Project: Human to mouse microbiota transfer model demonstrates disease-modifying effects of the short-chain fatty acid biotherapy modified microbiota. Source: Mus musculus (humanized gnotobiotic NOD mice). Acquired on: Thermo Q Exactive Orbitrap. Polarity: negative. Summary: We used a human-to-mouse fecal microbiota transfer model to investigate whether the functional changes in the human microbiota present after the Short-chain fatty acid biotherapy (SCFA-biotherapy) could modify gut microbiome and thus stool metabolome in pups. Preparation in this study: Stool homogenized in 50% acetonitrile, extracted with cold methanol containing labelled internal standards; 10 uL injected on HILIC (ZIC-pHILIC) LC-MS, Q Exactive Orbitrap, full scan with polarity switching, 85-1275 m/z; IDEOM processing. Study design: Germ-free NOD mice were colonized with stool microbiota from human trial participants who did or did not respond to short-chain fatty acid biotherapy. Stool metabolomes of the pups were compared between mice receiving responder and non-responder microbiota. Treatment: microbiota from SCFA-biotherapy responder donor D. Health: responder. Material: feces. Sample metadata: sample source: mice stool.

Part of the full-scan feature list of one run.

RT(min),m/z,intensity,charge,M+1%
16.33,316.9648,8.4e5,-,-
16.33,360.9553,5.9e5,-,-
16.33,538.9772,4.2e5,-,-
16.33,286.0030,3.8e5,-,-
16.33,592.9065,3.3e5,-,-
16.33,370.1019,3.0e5,-,-
16.33,95.9803,2.7e5,-,-
16.33,359.0616,2.6e5,-,-
16.34,554.9513,8.3e5,1,25
16.34,175.9844,8.2e5,-,-
16.34,306.0827,4.3e5,-,-
16.34,247.0304,3.3e5,-,-
16.34,189.9404,2.8e5,-,-
16.36,104.0352,4.6e5,-,-
16.36,249.0071,3.6e5,-,-
16.36,98.0069,3.1e5,-,-
16.36,291.1195,2.9e5,-,-
16.36,278.9962,2.7e5,-,-
16.36,334.9359,2.7e5,-,-
16.36,243.0076,2.7e5,-,-
16.37,376.9287,2.2e6,1,13
16.37,262.0567,2.1e6,-,-
16.37,238.9905,1.1e6,-,-
16.37,294.9738,8.9e5,-,-
16.37,238.9966,7.4e5,-,-
16.37,353.0726,6.6e5,-,-
16.37,239.0495,4.1e5,-,-
16.39,299.1362,9.3e5,1,14
16.39,414.8844,8.0e5,-,-
16.39,141.9968,7.4e5,-,-
16.39,381.2140,7.2e5,-,-
16.39,230.0306,4.1e5,-,-
16.39,300.0129,2.8e5,-,-
16.40,219.9744,7.2e5,-,-
16.40,398.9104,6.1e5,-,-
16.40,130.9868,4.3e5,-,-
16.40,286.0792,2.7e5,-,-
16.40,416.8818,2.7e5,-,-
16.42,260.1249,8.7e5,1,12
16.42,232.1302,7.8e5,-,-
16.42,239.0565,5.7e5,-,-
16.42,476.8845,3.2e5,-,-
16.43,90.9712,1.4e6,-,-
16.43,437.1414,5.0e5,-,-
16.45,322.0776,2.7e5,-,-
16.46,178.0720,1.1e6,1,7
16.46,260.0344,9.5e5,-,-
16.46,389.1679,3.3e5,-,-
16.48,273.1571,3.6e5,-,-
16.49,276.0722,1.1e6,1,13
16.49,160.9443,2.8e5,-,-
16.53,323.1458,1.3e6,1,15
16.53,327.0831,1.0e6,1,16
16.53,261.1456,9.3e5,1,14
16.53,464.1996,3.0e5,-,-
16.53,295.1297,2.9e5,-,-
16.56,175.0247,2.5e6,-,-
16.56,203.0673,3.4e5,-,-
16.56,270.0733,2.9e5,-,-
16.57,503.1615,1.5e6,-,-
16.57,274.1408,1.0e6,1,12
16.57,367.1984,1.0e6,1,19
16.60,202.1197,1.0e6,1,11
16.60,290.0878,3.7e5,-,-
16.60,541.1169,2.8e5,-,-
16.62,90.9712,1.3e6,-,-
16.62,504.1648,3.7e5,-,-
16.62,187.0248,3.4e5,-,-
16.62,161.0091,2.8e5,-,-
16.62,156.9520,2.7e5,-,-
16.65,182.9312,1.3e6,-,-
16.65,238.8591,9.9e5,-,-
16.65,346.1256,3.0e5,-,-
16.66,161.9524,4.3e5,-,-
16.68,118.9576,1.6e6,-,-
16.68,260.9056,1.4e6,1,6
16.68,200.9419,7.9e5,-,-
16.68,200.9031,5.9e5,-,-
16.68,276.8536,5.4e5,-,-
16.68,310.0513,5.4e5,2,42
16.68,254.8614,5.1e5,-,-
16.68,292.8276,4.3e5,-,-
16.68,204.9132,4.0e5,-,-
16.68,177.9314,3.6e5,-,-
16.69,172.9170,1.6e6,-,-
16.69,621.1096,3.8e5,1,34
16.69,316.0793,3.3e5,-,-
16.69,156.9135,3.2e5,-,-
16.69,374.7728,3.2e5,-,-
16.71,154.9154,2.0e6,-,-
16.71,162.9475,1.3e6,-,-
16.71,138.9415,1.2e6,-,-
16.71,298.8616,7.8e5,-,-
16.71,156.9392,3.2e5,-,-
16.72,220.8871,2.3e6,-,-
16.72,216.9158,1.1e6,-,-
16.72,336.8184,8.6e5,-,-
16.72,280.0131,3.8e5,-,-
16.72,117.9629,3.1e5,-,-
16.72,358.7991,3.0e5,-,-
16.74,222.8849,3.9e5,-,-
16.74,320.8444,3.8e5,-,-
16.74,436.7734,3.2e5,-,-
16.74,229.0463,2.6e5,-,-
16.76,398.8173,3.8e5,-,-
16.77,193.0353,2.8e6,1,8
16.77,277.1229,3.8e5,-,-
16.80,273.0617,8.4e5,-,-
16.82,255.0752,1.4e6,1,11
16.83,203.1037,3.0e5,-,-
16.85,713.4736,7.7e5,1,40
16.85,97.9838,3.1e5,-,-
16.86,245.1255,2.0e6,1,11
16.86,487.3055,1.7e6,1,32
16.86,451.3287,1.3e6,1,29
16.86,345.2142,6.1e5,-,-
16.86,677.4962,4.5e5,-,-
16.86,283.0816,3.5e5,-,-
16.86,739.4971,3.5e5,-,-
16.88,394.1836,3.3e5,-,-
16.89,230.1258,5.5e5,-,-
16.91,513.3289,6.1e5,-,-
16.92,227.9972,3.1e5,-,-
16.94,544.1882,6.7e5,1,28
16.96,189.0516,2.7e5,-,-
16.97,306.1129,4.8e5,-,-
16.99,289.1520,1.2e6,1,12
16.99,247.1299,1.1e6,-,-
16.99,307.0718,6.8e5,1,14
16.99,217.0355,3.3e5,-,-
17.05,277.1407,5.4e5,-,-
17.05,232.1302,3.4e5,-,-
17.06,397.2089,7.0e5,1,26
17.06,233.1142,4.7e5,1,13
17.08,343.0893,2.9e5,-,-
17.09,355.1036,5.9e5,1,17
17.14,450.2093,5.9e5,-,-
17.14,368.0590,4.4e5,1,16
17.17,299.1362,5.7e5,-,-
17.19,291.1563,4.1e5,-,-
17.22,400.1473,4.4e5,-,-
17.23,405.0707,5.2e5,1,15
17.23,389.1320,2.8e5,-,-
17.25,325.1074,1.5e6,1,13
17.31,451.1914,4.1e5,-,-
17.33,259.1411,2.6e5,-,-
17.34,239.0561,4.9e5,1,11
17.37,226.0356,3.4e5,-,-
17.37,152.9863,2.6e5,-,-
17.39,665.2144,1.9e6,1,27
17.39,827.2674,4.9e5,1,35
17.39,479.1993,4.3e5,1,26
17.39,423.1985,3.4e5,-,-
17.42,275.1363,5.3e5,-,-
17.43,179.0561,1.8e6,-,-
17.43,398.1926,5.0e5,1,25
17.43,351.0980,3.2e5,-,-
17.45,420.1556,1.8e6,-,-
17.45,190.0507,3.4e5,-,-
17.50,381.1084,2.4e6,1,15
17.51,421.1589,3.3e5,-,-
17.51,278.0452,3.1e5,1,12
17.53,341.1089,5.5e5,1,16
17.53,308.1545,4.7e5,1,18
17.54,989.3199,2.8e5,1,40
17.59,198.0407,2.6e5,-,-
17.61,261.1457,6.3e5,-,-
17.65,275.0887,6.3e5,1,11
17.65,456.1357,3.3e5,1,25
17.67,241.0595,8.4e5,1,10
17.67,740.4943,4.8e5,-,-
17.67,515.3277,3.6e5,-,-
17.70,225.0856,1.3e6,1,10
17.70,305.0337,1.1e6,1,13
17.70,319.1623,1.0e6,1,13
17.70,251.0231,3.6e5,-,-
17.70,213.0074,3.5e5,-,-
17.73,233.1142,6.0e5,1,12
17.76,278.9678,2.6e5,-,-
17.78,514.3247,1.2e6,-,-
17.78,96.9697,6.4e5,-,-
17.84,262.9938,6.2e5,1,8
17.85,454.2054,1.5e6,1,22
17.87,387.0602,2.0e6,1,15
17.87,479.1992,1.0e6,1,23
17.87,246.0619,5.4e5,1,10
17.87,219.0986,4.0e5,1,8
17.92,405.0706,6.7e5,-,-
17.92,379.0929,3.1e5,-,-
17.95,274.1409,4.0e5,1,14
17.95,386.0840,3.4e5,-,-
17.99,178.9655,6.6e5,1,5
18.01,152.9863,4.1e5,-,-
18.01,225.0405,2.8e5,1,17
18.04,262.0567,3.1e5,1,12
18.10,189.0880,1.2e6,1,7
18.12,221.9511,9.4e5,-,-
18.15,243.0179,7.2e5,-,-
18.15,225.0074,5.9e5,1,7
18.15,112.9369,2.6e5,-,-
